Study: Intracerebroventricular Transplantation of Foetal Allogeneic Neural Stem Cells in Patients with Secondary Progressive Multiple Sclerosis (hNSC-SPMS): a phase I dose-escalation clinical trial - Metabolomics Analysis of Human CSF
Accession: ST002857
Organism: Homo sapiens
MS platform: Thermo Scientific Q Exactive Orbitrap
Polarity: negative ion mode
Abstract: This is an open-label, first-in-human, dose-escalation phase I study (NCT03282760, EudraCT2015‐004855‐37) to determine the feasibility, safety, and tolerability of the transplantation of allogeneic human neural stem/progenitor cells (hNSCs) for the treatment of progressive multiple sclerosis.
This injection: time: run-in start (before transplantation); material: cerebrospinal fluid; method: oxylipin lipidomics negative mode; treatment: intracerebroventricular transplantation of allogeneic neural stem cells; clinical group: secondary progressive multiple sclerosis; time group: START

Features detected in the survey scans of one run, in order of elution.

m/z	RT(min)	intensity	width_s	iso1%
271.2280	4.21	1.3e5	9	19
795.3757	4.21	3.0e4	3	52
391.2705	4.21	2.4e4	2	-
289.9368	4.22	4.2e4	20	-
292.9953	4.22	2.8e4	2	-
425.0534	4.22	2.0e5	3	28
435.0820	4.22	7.8e4	4	-
302.0226	4.22	4.0e4	3	-
479.1081	4.22	3.3e4	3	42
223.3756	4.23	9.4e4	3	-
240.0636	4.23	9.3e4	10	-
226.9866	4.23	7.4e4	2	-
367.0139	4.23	4.5e4	2	-
439.0534	4.23	3.6e4	2	-
269.0342	4.23	3.2e4	2	-
303.0200	4.23	2.2e4	3	-
283.0859	4.23	9.0e4	3	-
349.0552	4.23	8.8e4	2	24
291.0161	4.23	7.6e4	2	-
222.6830	4.23	7.3e4	1	-
233.0280	4.23	5.5e4	2	-
381.0539	4.23	3.3e4	2	-
222.6792	4.24	7.3e4	3	-
401.1229	4.24	3.2e4	3	-
451.2292	4.24	2.8e4	2	-
333.1357	4.25	2.8e5	3	18
383.2416	4.25	1.7e5	3	17
323.1066	4.25	6.1e4	3	18
373.2129	4.25	2.9e4	2	-
365.0734	4.25	2.5e4	2	-
377.1619	4.25	2.4e4	2	-
319.1225	4.25	2.4e4	8	-
243.1966	4.25	4.0e4	6	-
351.2309	4.25	2.0e4	2	-
201.9402	4.25	2.0e4	20	-
559.3854	4.26	7.6e4	4	30
284.9743	4.26	7.2e4	4	-
355.1116	4.26	3.1e4	6	-
517.0307	4.26	2.3e4	2	-
365.1405	4.27	1.2e5	6	21
499.0723	4.27	2.5e5	3	30
509.1005	4.27	1.7e5	2	41
463.0957	4.27	1.4e5	2	38
313.2385	4.27	7.6e4	3	14
242.0378	4.27	6.5e4	4	-
553.1272	4.27	5.4e4	2	39
503.0664	4.27	2.3e4	2	-
389.2548	4.27	2.1e4	2	-
375.0245	4.29	1.4e5	5	26
393.1047	4.29	3.4e4	6	-
441.0329	4.29	2.8e4	2	-
436.9706	4.29	8.4e4	3	40
573.0263	4.29	7.7e4	2	43
409.0220	4.29	5.9e4	2	32
377.0389	4.29	4.5e4	2	-
562.9972	4.29	3.9e4	2	-
595.0087	4.29	3.6e4	2	-
564.9953	4.29	2.9e4	2	-
391.2705	4.29	2.4e4	3	-
509.0094	4.29	2.4e4	2	-
346.9198	4.29	2.0e4	2	-
645.1306	4.29	1.9e4	20	-
297.2436	4.30	2.3e5	3	18
321.1742	4.30	1.3e5	3	20
311.2229	4.30	8.1e4	3	25
168.0188	4.30	2.6e4	7	-
365.2308	4.30	2.4e4	2	-
359.0108	4.30	2.2e4	4	-
171.1382	4.30	2.1e4	4	-
167.0192	4.30	2.4e5	4	-
223.3759	4.30	9.0e4	3	-
485.0202	4.30	4.6e4	2	40
299.2230	4.30	4.2e4	4	-
195.0143	4.30	3.2e4	3	-
499.0202	4.30	2.4e4	2	-
239.4456	4.30	2.3e4	3	-
222.6836	4.31	5.3e4	3	-
307.0471	4.31	5.1e4	2	-
365.0347	4.31	3.8e4	2	-
233.0280	4.31	3.5e4	2	-
479.0175	4.32	3.3e4	2	-
472.3393	4.32	2.4e4	3	-
283.9942	4.32	2.3e4	4	-
202.9390	4.32	2.1e4	30	-
313.6568	4.33	9.1e4	3	-
277.1838	4.33	2.9e4	3	-
301.0231	4.34	2.1e5	6	-
415.3179	4.34	1.7e5	3	21
292.9950	4.34	3.4e4	4	-
541.0363	4.34	2.4e4	3	-
267.0544	4.34	2.2e4	3	-
426.0540	4.34	2.2e4	4	-
215.0534	4.34	2.1e4	19	-
434.9913	4.34	2.0e4	3	-
381.0655	4.34	2.0e4	1	-
283.2282	4.34	2.0e4	19	-
300.0254	4.34	3.2e5	7	-
317.0714	4.34	2.1e5	2	12
627.1644	4.34	1.6e5	2	59
150.9877	4.34	1.5e5	2	-
